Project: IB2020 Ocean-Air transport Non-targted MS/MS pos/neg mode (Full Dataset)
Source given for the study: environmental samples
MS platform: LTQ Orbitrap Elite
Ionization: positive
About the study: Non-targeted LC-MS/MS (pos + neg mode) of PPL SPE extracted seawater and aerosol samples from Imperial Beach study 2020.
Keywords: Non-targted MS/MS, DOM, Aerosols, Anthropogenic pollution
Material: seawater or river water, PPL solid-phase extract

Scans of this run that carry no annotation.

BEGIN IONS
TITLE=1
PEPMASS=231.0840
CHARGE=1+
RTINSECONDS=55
62.056 1
70.065 1
111.954 1
112.087 1
127.039 1
133.100 1
146.126 1
149.994 1
155.150 1
157.101 1
169.099 1
171.022 1
171.079 1
171.117 1
173.096 1
175.075 2
175.112 1
182.841 1
185.059 1
185.096 1
185.132 2
186.091 1
187.112 1
189.090 1
189.127 1
195.077 1
199.058 1
203.070 1
203.083 1
203.107 1
203.143 1
213.069 1
213.091 1
213.127 2
231.083 100
END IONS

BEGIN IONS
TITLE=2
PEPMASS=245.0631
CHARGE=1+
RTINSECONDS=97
112.086 1
140.106 1
143.085 1
146.080 1
147.080 1
155.085 1
157.101 1
171.080 1
185.095 1
187.058 2
189.090 1
199.072 2
199.110 1
200.106 1
203.070 1
203.105 1
217.081 1
217.121 1
227.069 1
227.102 2
227.140 1
230.090 1
245.062 100
END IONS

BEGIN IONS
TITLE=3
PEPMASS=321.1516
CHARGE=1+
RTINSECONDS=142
303.140 72
304.144 6
321.150 100
END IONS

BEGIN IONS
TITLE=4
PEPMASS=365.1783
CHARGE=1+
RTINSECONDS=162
347.167 41
348.172 6
365.176 100
END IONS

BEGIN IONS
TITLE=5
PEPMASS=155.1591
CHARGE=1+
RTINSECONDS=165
91.054 16
92.060 27
121.098 72
155.159 100
END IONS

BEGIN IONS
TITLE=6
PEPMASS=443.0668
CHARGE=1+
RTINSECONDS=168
72.057 8
185.092 38
198.961 57
244.105 34
245.113 100
259.128 5
315.154 8
END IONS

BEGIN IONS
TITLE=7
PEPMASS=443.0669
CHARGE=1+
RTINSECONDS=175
72.056 7
185.091 36
198.961 57
244.104 38
245.112 100
259.129 5
315.155 7
397.131 3
425.123 6
425.166 5
END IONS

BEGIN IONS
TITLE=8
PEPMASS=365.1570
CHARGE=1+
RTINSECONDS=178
110.059 1
207.052 1
233.069 1
251.079 1
258.111 1
276.122 1
277.093 1
287.098 1
291.096 1
291.132 1
301.112 1
302.137 1
303.133 1
304.118 1
305.112 2
305.149 1
306.160 2
307.160 1
315.095 1
315.131 1
319.127 3
319.163 1
320.111 1
321.118 2
321.182 1
323.123 1
329.109 2
329.147 1
333.106 4
333.144 2
337.140 1
347.120 8
347.162 9
348.105 1
348.143 1
365.162 100
END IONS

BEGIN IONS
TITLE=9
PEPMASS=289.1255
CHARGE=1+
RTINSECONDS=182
271.107 3
289.126 100
END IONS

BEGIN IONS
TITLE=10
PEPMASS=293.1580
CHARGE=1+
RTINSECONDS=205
105.033 3
171.120 83
172.124 6
275.146 5
293.156 100
END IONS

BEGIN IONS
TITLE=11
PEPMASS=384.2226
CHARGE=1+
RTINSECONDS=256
117.054 100
END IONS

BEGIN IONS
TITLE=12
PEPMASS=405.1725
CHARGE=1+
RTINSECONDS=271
405.172 100
405.243 21
END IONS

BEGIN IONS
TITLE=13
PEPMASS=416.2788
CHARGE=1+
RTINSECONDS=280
138.128 3
177.150 3
178.159 2
188.144 2
190.158 15
259.132 3
274.216 30
354.278 2
370.271 3
380.256 8
398.267 72
416.283 100
END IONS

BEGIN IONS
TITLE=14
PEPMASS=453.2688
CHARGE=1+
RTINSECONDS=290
69.031 10
92.109 9
144.962 11
152.003 10
176.105 11
214.180 100
215.183 20
307.167 10
335.159 11
347.120 13
390.155 11
391.172 12
407.131 17
407.181 21
409.141 11
409.188 20
421.108 12
421.156 21
434.169 21
435.165 35
END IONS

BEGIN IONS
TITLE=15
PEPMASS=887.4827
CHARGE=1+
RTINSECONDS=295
417.208 16
435.219 28
436.221 3
475.250 31
476.246 3
493.260 87
494.266 8
533.285 3
551.298 7
887.478 100
END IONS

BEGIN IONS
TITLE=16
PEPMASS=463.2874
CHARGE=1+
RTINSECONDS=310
445.191 1
463.287 100
END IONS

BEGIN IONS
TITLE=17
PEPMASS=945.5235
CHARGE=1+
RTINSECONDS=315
417.206 3
435.219 10
475.249 24
476.253 6
493.260 48
494.262 11
533.290 16
534.295 5
551.301 22
552.305 6
945.520 100
END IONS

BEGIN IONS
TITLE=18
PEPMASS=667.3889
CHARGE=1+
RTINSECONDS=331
375.196 1
433.238 1
667.385 100
END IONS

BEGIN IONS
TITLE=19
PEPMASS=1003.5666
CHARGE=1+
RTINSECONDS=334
435.218 2
475.250 8
476.249 2
493.260 25
494.261 6
533.292 19
534.294 6
551.302 28
552.305 6
591.330 5
609.344 6
610.348 2
1003.562 100
END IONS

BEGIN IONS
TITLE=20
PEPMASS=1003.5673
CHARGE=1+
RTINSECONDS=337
252.303 2
345.144 2
376.010 1
423.956 1
431.191 2
435.217 5
475.249 14
476.252 6
493.260 34
494.263 13
495.523 1
504.957 1
533.291 25
534.294 10
535.297 2
551.302 44
552.305 21
553.309 2
591.329 7
592.334 6
606.704 1
609.346 9
610.339 3
673.575 1
716.201 1
802.069 2
880.059 1
982.543 2
1003.562 100
END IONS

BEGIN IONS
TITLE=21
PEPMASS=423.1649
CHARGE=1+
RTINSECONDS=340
123.080 3
161.095 3
173.095 4
191.069 3
215.105 3
219.100 4
229.121 4
253.121 3
257.116 3
271.131 3
285.110 6
285.147 3
299.126 4
299.163 3
303.121 5
313.105 5
313.141 4
317.136 6
327.121 5
327.157 4
331.117 7
331.153 3
345.132 7
345.170 3
349.128 3
359.145 4
361.160 3
363.143 6
373.127 4
377.162 4
379.171 5
387.178 4
391.137 7
405.147 8
405.197 5
423.159 100
END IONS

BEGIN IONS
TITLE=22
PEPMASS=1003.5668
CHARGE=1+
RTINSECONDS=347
417.206 3
435.215 6
475.249 20
476.254 13
493.260 54
494.263 29
533.291 37
534.296 21
535.293 4
551.302 69
552.305 48
553.302 6
591.328 7
592.331 7
609.344 16
610.345 17
1003.561 100
END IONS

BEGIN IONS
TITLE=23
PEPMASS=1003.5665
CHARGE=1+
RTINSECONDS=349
417.208 3
435.217 6
475.250 18
476.254 9
493.260 46
494.264 19
533.292 30
534.294 13
551.302 73
552.305 34
553.304 4
591.332 8
592.329 3
609.344 22
610.345 11
1003.562 100
END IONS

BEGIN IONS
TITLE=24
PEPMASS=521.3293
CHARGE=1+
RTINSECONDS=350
520.280 12
521.329 100
END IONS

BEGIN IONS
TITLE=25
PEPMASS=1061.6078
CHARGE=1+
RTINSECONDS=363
475.249 10
476.250 6
493.261 29
494.262 11
533.290 25
534.293 15
551.302 51
552.305 35
591.333 20
592.336 13
609.341 21
610.347 16
1061.603 100
END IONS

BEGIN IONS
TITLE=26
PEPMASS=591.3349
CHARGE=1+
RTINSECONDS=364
140.107 1
591.333 100
END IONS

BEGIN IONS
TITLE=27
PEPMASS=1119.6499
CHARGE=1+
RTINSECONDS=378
51.034 3
74.106 3
83.099 3
129.949 4
133.997 4
182.005 4
198.073 4
242.900 4
313.942 4
385.263 4
459.978 4
466.153 4
475.245 6
493.256 22
494.258 11
533.291 20
534.286 5
551.301 54
552.305 22
589.827 4
591.334 27
592.327 10
609.340 39
610.348 25
611.349 5
629.040 4
649.362 9
650.378 7
667.379 10
698.173 4
981.632 4
1096.822 4
1119.643 100
END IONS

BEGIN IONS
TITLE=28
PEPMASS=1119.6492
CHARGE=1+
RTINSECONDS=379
493.255 13
533.286 21
534.290 13
551.302 58
552.305 37
591.327 26
592.329 19
609.346 43
610.348 39
650.367 15
668.386 11
1119.642 100
END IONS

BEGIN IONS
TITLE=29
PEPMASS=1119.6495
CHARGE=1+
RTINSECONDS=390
119.899 12
133.018 11
149.191 16
225.902 11
493.259 34
494.261 29
533.289 18
534.290 27
551.302 100
552.305 64
583.352 13
591.332 41
592.329 35
609.345 65
610.345 60
650.372 27
667.381 17
668.379 27
720.198 11
803.311 11
1119.650 55
END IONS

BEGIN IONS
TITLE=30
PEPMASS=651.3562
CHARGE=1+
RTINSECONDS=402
156.102 1
651.354 100
END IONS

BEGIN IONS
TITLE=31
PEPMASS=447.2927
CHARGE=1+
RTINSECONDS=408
121.101 1
133.101 1
135.080 1
151.075 1
163.074 1
215.106 1
227.106 1
241.122 1
295.131 1
299.128 1
309.149 1
313.143 1
323.163 1
327.160 1
337.141 1
337.178 1
341.137 1
341.174 2
351.157 1
355.153 1
355.189 1
369.131 1
369.168 2
369.203 1
373.163 1
383.220 1
385.198 1
387.179 1
401.196 1
403.170 1
403.208 1
415.135 1
415.178 2
429.188 1
429.226 1
447.292 100
END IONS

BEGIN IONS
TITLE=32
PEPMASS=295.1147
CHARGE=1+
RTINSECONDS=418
119.085 1
123.080 2
175.076 1
175.112 2
177.092 1
189.091 1
193.123 2
203.106 3
207.101 1
211.112 2
217.086 1
217.121 3
221.096 1
221.113 2
221.133 2
225.128 1
231.138 2
235.091 3
235.112 3
235.133 4
235.149 1
239.108 2
239.143 2
245.116 2
249.091 1
249.128 2
249.148 2
253.123 3
263.126 3
267.100 3
267.138 4
267.173 2
277.121 2
277.144 3
277.182 1
295.112 100
END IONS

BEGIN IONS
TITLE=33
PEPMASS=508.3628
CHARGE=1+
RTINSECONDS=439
507.339 15
508.361 100
END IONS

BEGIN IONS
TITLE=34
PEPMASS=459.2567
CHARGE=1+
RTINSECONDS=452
89.059 1
133.085 1
133.101 1
217.118 1
353.171 1
399.178 1
441.184 1
441.224 1
459.254 100
END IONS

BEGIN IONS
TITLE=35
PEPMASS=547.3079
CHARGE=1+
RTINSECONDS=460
89.059 1
97.064 1
121.064 1
121.101 1
123.080 1
124.899 1
133.101 1
135.079 1
141.054 1
161.097 1
163.112 1
165.091 1
175.112 1
184.074 1
191.071 1
201.090 1
205.123 1
213.162 1
217.122 1
331.170 1
349.179 1
361.143 1
529.247 1
547.308 100
END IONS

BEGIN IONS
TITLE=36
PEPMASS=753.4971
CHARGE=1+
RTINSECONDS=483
753.494 100
753.613 3
END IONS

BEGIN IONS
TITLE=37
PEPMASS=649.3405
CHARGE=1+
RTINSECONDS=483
54.984 6
60.892 6
67.074 6
95.086 10
109.064 10
113.847 6
121.101 13
131.086 7
137.096 11
147.117 10
147.958 6
149.096 11
155.107 12
157.101 6
161.096 10
162.939 9
173.133 11
185.133 7
195.003 20
203.110 7
221.154 15
237.130 7
255.140 7
285.185 10
298.280 6
407.151 6
521.240 10
540.151 7
601.341 7
631.219 6
649.347 100
END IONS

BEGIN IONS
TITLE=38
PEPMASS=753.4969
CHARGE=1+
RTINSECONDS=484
753.493 100
753.613 3
753.661 3
END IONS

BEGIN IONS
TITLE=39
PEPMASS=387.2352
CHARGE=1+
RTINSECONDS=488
115.086 2
145.101 2
161.095 2
217.121 2
225.128 2
247.095 4
253.122 3
253.158 2
267.138 3
281.152 2
281.190 2
285.148 2
291.174 2
295.134 2
295.168 3
299.163 2
309.149 3
309.181 4
313.143 3
313.179 4
323.164 2
323.198 2
327.123 2
327.158 5
327.195 4
337.178 2
341.173 4
341.211 4
343.188 3
351.229 2
355.152 6
355.189 4
369.166 3
369.205 6
369.240 3
387.236 100
END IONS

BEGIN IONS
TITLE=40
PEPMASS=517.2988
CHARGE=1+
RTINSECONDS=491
93.069 1
95.085 1
109.064 1
109.100 2
119.085 1
121.100 2
123.080 1
133.099 1
135.080 2
135.116 1
147.116 1
151.074 2
151.111 2
157.100 1
159.116 1
161.094 1
163.074 1
173.094 2
175.109 1
177.089 2
179.105 1
187.073 1
195.116 1
199.111 1
203.105 2
207.137 1
215.105 2
235.131 1
273.110 1
275.125 2
323.159 1
437.225 1
457.180 2
473.210 2
499.222 3
517.298 100
END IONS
